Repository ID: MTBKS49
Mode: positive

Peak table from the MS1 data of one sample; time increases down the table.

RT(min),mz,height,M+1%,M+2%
13.62,794.431,8.0e1,-,-
13.62,647.438,5.9e1,-,-
13.62,865.483,5.8e1,-,-
13.62,533.364,4.4e1,-,-
13.62,801.464,4.2e1,-,-
13.62,524.373,3.5e1,-,-
13.63,877.471,1.4e2,52,-
13.63,632.405,5.5e1,-,-
13.63,245.880,4.2e1,-,-
13.64,884.570,1.1e2,58,23
13.64,724.459,8.5e1,58,-
13.64,835.469,5.9e1,-,-
13.64,280.262,5.9e1,-,-
13.64,931.407,4.0e1,-,-
13.64,891.451,3.7e1,-,-
13.65,450.209,6.5e1,-,-
13.65,852.543,6.1e1,-,-
13.65,655.458,6.0e1,-,-
13.65,900.545,5.9e1,-,-
13.65,446.712,4.8e1,-,-
13.65,889.457,4.6e1,60,-
13.65,487.319,4.5e1,-,-
13.65,787.322,3.9e1,-,-
13.65,757.451,3.9e1,-,-
13.66,646.439,1.1e2,-,-
13.66,560.397,5.8e1,-,-
13.66,847.471,5.7e1,71,48
13.66,446.716,5.3e1,-,-
13.66,873.494,4.3e1,-,-
13.66,897.442,3.9e1,-,-
13.66,858.525,1.4e2,-,-
13.67,690.295,4.2e1,-,-
13.67,995.361,4.2e1,-,-
13.67,609.282,3.5e1,-,-
13.68,623.430,8.9e1,-,-
13.68,186.980,5.3e1,-,-
13.68,703.436,4.9e1,-,-
13.68,817.427,4.9e1,-,-
13.68,674.457,4.8e1,-,-
13.68,622.282,3.5e1,-,-
13.69,177.054,8.0e1,-,-
13.69,597.410,6.9e1,-,-
13.70,446.215,8.8e1,-,-
13.70,687.282,6.5e1,-,-
13.70,669.272,4.3e1,-,-
13.70,721.876,3.9e1,-,-
13.70,761.475,3.4e1,-,-
13.71,673.464,8.1e1,60,-
13.71,642.444,7.1e1,-,-
13.71,676.421,4.3e1,-,-
13.71,281.176,4.2e1,-,-
13.72,606.250,5.4e1,-,-
13.72,750.346,3.6e1,-,-
13.72,653.266,3.6e1,-,-
13.72,470.288,5.2e1,30,-
13.72,711.452,5.0e1,-,-
13.72,793.457,4.8e1,-,-
13.72,690.288,4.4e1,-,-
13.73,140.992,7.3e1,-,-
13.73,847.483,5.3e1,-,-
13.73,905.496,4.2e1,-,-
13.74,375.667,7.7e1,-,-
13.74,739.491,3.7e1,-,-
13.75,675.422,9.8e1,-,-
13.75,645.433,9.7e1,-,-
13.75,608.266,9.5e1,-,-
13.75,654.273,3.7e1,-,-
13.75,223.988,3.5e1,-,-
13.75,443.226,3.5e1,-,-
13.76,710.450,8.8e1,-,-
13.76,798.487,4.2e1,-,-
13.76,377.166,3.8e1,-,-
13.77,738.483,6.9e1,-,-
13.77,515.362,5.7e1,-,-
13.77,712.461,4.2e1,-,-
13.77,621.269,4.7e1,-,-
13.77,787.334,4.2e1,-,-
13.78,857.503,1.4e2,-,-
13.78,752.509,8.5e1,-,-
13.78,703.282,6.2e1,-,-
13.78,732.381,6.2e1,-,-
13.78,670.292,5.9e1,-,-
13.78,470.281,5.9e1,-,-
13.78,842.536,4.1e1,-,-
13.78,623.286,3.8e1,-,-
13.78,732.559,3.7e1,-,-
13.79,641.282,7.1e1,-,-
13.79,753.302,5.0e1,-,-
13.79,674.455,4.0e1,-,-
13.79,796.357,3.6e1,-,-
13.79,647.405,3.4e1,-,-
13.80,447.214,6.2e1,-,-
13.80,801.484,4.6e1,-,-
13.80,707.471,4.1e1,-,-
13.81,595.263,4.8e1,-,-
13.81,663.432,4.2e1,-,-
13.82,673.451,9.6e1,-,-
13.82,147.932,9.4e1,-,-
13.82,859.496,4.0e1,-,-
13.83,317.209,7.9e1,-,-
13.83,674.281,3.8e1,-,-
13.83,672.289,6.6e1,-,-
13.83,801.469,6.1e1,-,-
13.83,245.880,3.9e1,-,-
13.83,382.247,3.8e1,-,-
13.83,666.415,3.6e1,-,-
13.84,573.395,6.0e1,-,-
13.84,852.551,5.6e1,-,-
13.85,497.306,5.7e1,-,-
13.85,627.452,4.3e1,-,-
13.86,649.415,9.5e1,-,-
13.86,631.404,7.9e1,-,-
13.87,397.182,5.4e1,-,-
13.87,635.414,4.7e1,-,-
13.88,651.412,3.8e1,-,-
13.88,184.985,8.9e1,-,-
13.89,656.277,8.3e1,-,-
13.89,705.291,4.6e1,-,-
13.89,732.555,3.4e1,-,-
13.90,557.384,1.4e2,-,-
13.92,754.478,9.2e1,-,-
13.92,605.363,4.9e1,-,-
13.93,703.302,6.2e1,-,-
13.93,558.391,4.8e1,-,-
13.93,781.554,4.7e1,-,-
13.94,147.935,8.6e1,-,-
13.94,875.507,8.1e1,-,-
13.94,532.369,6.9e1,42,-
13.94,689.288,6.4e1,-,-
13.94,140.991,6.3e1,-,-
13.94,487.338,4.6e1,-,-
13.94,719.441,4.3e1,-,-
13.94,648.398,4.1e1,-,-
13.95,139.986,5.5e1,-,-
13.95,392.274,5.0e1,-,-
13.95,355.284,3.9e1,-,-
13.96,752.496,1.3e2,-,-
13.96,656.284,9.4e1,-,-
13.96,575.398,7.7e1,-,-
13.96,703.295,6.7e1,-,-
13.96,753.277,4.4e1,-,-
13.96,397.181,4.2e1,-,-
13.96,648.413,3.8e1,-,-
13.96,785.483,3.5e1,-,-
13.97,761.475,1.2e2,-,-
13.97,670.299,9.0e1,-,-
13.97,876.509,4.6e1,-,-
13.97,415.222,4.2e1,-,-
13.97,625.439,4.1e1,-,-
13.98,651.419,5.0e1,-,-
13.98,707.469,3.8e1,-,-
13.99,687.292,6.7e1,-,-
13.99,775.421,5.4e1,-,-
13.99,514.363,4.9e1,-,-
13.99,712.454,6.7e1,-,-
13.99,859.513,5.5e1,-,-
13.99,870.562,5.4e1,-,-
13.99,755.468,4.7e1,-,-
13.99,418.706,4.2e1,-,-
13.99,462.324,4.2e1,-,-
13.99,584.427,3.7e1,-,-
13.99,543.373,3.6e1,-,-
13.99,223.990,3.4e1,-,-
14.00,715.400,1.4e2,-,-
14.00,623.388,8.7e1,48,-
14.00,693.416,5.8e1,-,-
14.00,787.485,5.2e1,-,-
14.00,647.401,5.1e1,-,-
14.00,755.487,4.7e1,-,-
14.00,658.479,4.7e1,-,-
14.00,836.447,4.2e1,-,-
14.00,745.491,3.7e1,-,-
14.00,641.431,3.7e1,-,-
14.00,595.468,3.6e1,-,-
14.00,799.447,3.5e1,-,-
14.01,760.463,8.0e1,-,-
14.01,623.286,6.8e1,-,-
14.01,657.476,5.4e1,-,-
14.01,710.451,4.8e1,-,-
14.01,658.298,3.5e1,-,-
14.01,675.413,3.5e1,-,-
14.02,715.407,1.4e2,-,-
14.02,875.523,9.9e1,-,-
14.02,571.466,5.6e1,-,-
14.03,771.486,4.7e1,-,-
14.04,753.499,6.8e1,-,-
14.04,737.335,6.2e1,-,-
14.04,713.459,5.0e1,-,-
14.04,392.271,4.1e1,-,-
14.04,717.426,3.7e1,-,-
14.04,963.529,3.6e1,-,-
14.05,489.355,7.1e1,31,-
14.05,738.496,6.0e1,-,-
14.05,622.284,4.9e1,-,-
14.05,863.508,4.2e1,-,-
14.05,393.276,4.2e1,-,-
14.05,875.512,1.1e2,59,-
14.05,335.149,7.5e1,24,-
14.05,712.446,7.3e1,-,-
14.05,736.475,4.7e1,-,-
14.05,669.275,4.3e1,-,-
14.05,701.445,3.7e1,-,-
14.06,777.476,1.0e2,-,-
14.06,827.525,6.0e1,-,-
14.06,815.947,5.8e1,-,-
14.06,992.575,4.1e1,-,-
14.06,444.192,3.9e1,-,-
14.06,641.447,3.5e1,-,-
14.07,759.453,1.4e2,-,-
14.07,627.462,1.2e2,-,-
14.07,609.451,6.9e1,58,-
14.07,621.274,6.7e1,60,-
14.07,775.432,4.8e1,-,-
14.07,515.369,4.5e1,-,-
14.07,911.484,4.0e1,-,-
14.07,823.436,3.9e1,-,-
14.08,840.552,8.1e1,-,-
14.08,803.491,6.7e1,-,-
14.08,823.451,5.1e1,-,-
14.08,181.124,3.5e1,-,-
14.09,582.420,1.2e2,-,-
14.09,879.544,5.2e1,-,-
14.09,625.435,5.0e1,-,-
14.10,623.391,1.2e2,-,-
14.10,826.530,9.5e1,-,-
14.10,280.236,5.7e1,-,-
14.10,673.297,5.4e1,-,-
14.10,887.402,4.8e1,-,-
14.10,889.413,4.7e1,-,-
14.10,791.414,4.7e1,-,-
14.10,823.943,4.4e1,55,-
14.10,417.196,4.3e1,57,-
14.10,664.416,4.1e1,-,-
14.10,681.394,3.9e1,-,-
14.10,641.297,3.9e1,-,-
14.10,810.531,7.5e1,-,-
14.10,1008.555,7.3e1,-,-
14.10,816.455,6.7e1,-,-
14.10,807.466,4.7e1,-,-
14.10,799.466,4.4e1,-,-
14.10,804.488,3.4e1,-,-
14.11,665.404,7.6e1,-,-
14.11,335.153,6.9e1,-,-
14.11,418.703,6.7e1,-,-
14.11,857.510,6.1e1,73,-
14.11,587.390,5.9e1,-,-
14.11,745.477,5.0e1,-,-
14.11,367.138,4.9e1,-,-
14.11,337.147,4.1e1,-,-
14.11,555.370,3.6e1,-,-
14.12,671.303,1.3e2,-,-
14.12,772.487,9.4e1,-,-
14.12,419.201,6.9e1,-,-
14.12,640.287,6.6e1,-,-
14.12,470.282,4.9e1,-,-
14.12,753.486,4.7e1,-,-
14.12,703.292,4.5e1,-,-
14.12,625.426,4.4e1,-,-
14.12,443.330,3.7e1,-,-
14.13,623.382,1.3e2,43,-
14.13,382.249,4.8e1,-,-
14.13,140.995,4.3e1,-,-
14.14,513.242,1.2e2,59,-
14.14,762.485,7.8e1,-,-
14.14,771.494,5.3e1,-,-
14.14,745.467,5.2e1,-,-
14.14,697.315,4.9e1,-,-
14.14,624.397,4.7e1,-,-
14.14,139.985,4.2e1,-,-
14.15,627.454,1.2e2,-,-
14.15,613.396,7.4e1,-,-
14.15,651.409,6.8e1,45,-
14.15,621.263,6.1e1,-,-
14.15,986.606,5.5e1,54,-
14.15,725.460,4.5e1,-,-
14.15,910.493,3.9e1,102,-
14.16,743.472,1.5e2,-,-
14.16,789.501,4.4e1,-,-
14.16,369.140,3.8e1,-,-
14.16,687.285,3.6e1,-,-
14.16,761.483,1.5e2,-,-
14.16,399.258,1.0e2,-,-
14.16,881.425,8.7e1,57,49
14.16,167.109,5.2e1,-,-
14.16,563.386,5.2e1,59,-
14.16,571.476,4.9e1,-,-
14.16,419.704,3.7e1,-,-
14.17,657.314,8.5e1,-,-
14.17,836.437,6.8e1,-,-
14.17,514.242,6.7e1,-,-
14.17,435.287,6.0e1,-,-
14.17,263.238,5.6e1,-,-
14.17,415.252,3.5e1,-,-
14.18,613.403,9.2e1,-,-
14.18,744.478,8.9e1,43,-
14.18,781.551,5.9e1,-,-
14.18,347.233,5.8e1,-,-
14.18,654.413,5.5e1,-,-
14.18,181.122,5.5e1,-,-
14.18,660.444,5.2e1,-,-
14.18,604.419,4.0e1,-,-
14.18,911.478,3.9e1,72,-
14.18,798.534,3.8e1,-,-
14.18,773.469,3.7e1,-,-
14.19,663.413,1.2e2,48,-
14.19,1002.601,7.5e1,70,-
14.19,343.227,6.7e1,-,-
14.19,395.252,6.5e1,-,-
14.19,647.400,6.3e1,-,-
14.19,771.508,6.0e1,-,-
14.19,628.471,5.4e1,-,-
14.19,691.435,4.8e1,-,-
14.19,316.197,4.8e1,-,-
14.19,251.165,4.7e1,-,-
14.19,737.337,4.6e1,-,-
14.19,827.539,4.5e1,-,-
14.19,636.414,4.4e1,-,-
14.19,805.504,4.1e1,-,-
14.19,811.539,4.1e1,-,-
14.19,579.383,4.1e1,-,-
14.19,666.415,3.8e1,-,-
14.20,418.202,1.3e2,-,-
14.20,1007.556,1.1e2,53,27
14.20,233.154,5.9e1,-,-
14.20,417.262,3.7e1,-,-
14.21,365.243,9.0e1,28,-
14.21,503.358,3.9e1,-,-
14.21,451.280,3.6e1,-,-
14.21,797.523,1.2e2,-,-
14.21,835.426,1.2e2,-,-
14.21,291.195,1.0e2,-,-
14.21,529.386,9.2e1,-,-
14.21,991.561,8.6e1,-,-
14.21,299.198,8.2e1,-,-
14.21,343.221,6.6e1,-,-
14.21,640.280,5.8e1,-,-
14.21,643.457,5.5e1,-,-
14.21,140.991,5.2e1,-,-
14.21,391.273,5.1e1,-,-
14.21,798.515,4.4e1,-,-
14.21,333.207,3.5e1,-,-
14.21,910.495,3.5e1,-,-
14.22,649.411,1.4e2,59,-
14.22,645.405,1.4e2,-,-
14.22,744.469,7.0e1,-,-
14.22,614.403,7.0e1,-,-
14.22,815.936,4.1e1,-,-
14.22,1023.510,3.9e1,-,-
14.22,887.411,3.9e1,-,-
14.22,725.470,3.8e1,-,-
14.22,359.226,3.6e1,-,-
14.23,365.247,8.3e1,-,-
14.23,815.462,7.5e1,-,-
14.23,475.334,5.3e1,-,-
14.23,811.520,4.8e1,-,-
14.23,514.741,4.2e1,-,-
14.23,841.532,3.7e1,-,-
14.23,725.458,3.7e1,-,-
14.23,589.422,3.7e1,-,-
14.24,502.357,8.8e1,-,-
14.24,814.522,6.9e1,-,-
14.24,851.419,6.4e1,-,-
14.24,753.504,4.3e1,-,-
14.25,574.404,9.4e1,-,-
14.25,399.252,7.8e1,-,-
14.25,651.423,5.8e1,-,-
14.25,395.255,5.7e1,-,-
14.25,825.548,3.8e1,-,-
14.26,184.987,7.2e1,-,-
14.26,744.479,6.4e1,-,-
14.26,337.270,6.2e1,-,-
14.26,1002.608,5.7e1,-,-
14.26,707.455,5.4e1,-,-
14.26,435.284,5.2e1,-,-
14.27,643.445,5.7e1,-,-
14.27,662.422,4.8e1,-,-
14.27,737.484,3.9e1,-,-
14.27,883.430,3.9e1,-,-
14.27,687.306,3.8e1,-,-
14.27,355.282,1.2e2,26,-
14.27,824.534,7.4e1,-,-
14.27,661.429,7.0e1,-,-
14.27,513.744,5.6e1,-,-
14.27,646.406,4.8e1,-,-
14.27,640.288,4.6e1,-,-
14.28,672.428,1.5e2,-,-
14.28,487.341,1.4e2,46,-
14.28,623.428,1.2e2,-,-
14.28,632.408,1.1e2,-,-
14.28,177.053,7.5e1,-,-
14.28,687.478,7.3e1,-,-
14.28,343.227,6.1e1,-,-
14.28,625.435,6.1e1,-,-
14.28,530.389,3.5e1,-,-
14.29,672.421,1.4e2,-,-
14.29,641.441,1.1e2,45,-
14.29,619.413,9.1e1,-,-
14.29,991.558,6.9e1,-,-
14.29,886.571,4.8e1,-,-
14.29,407.255,3.9e1,-,-
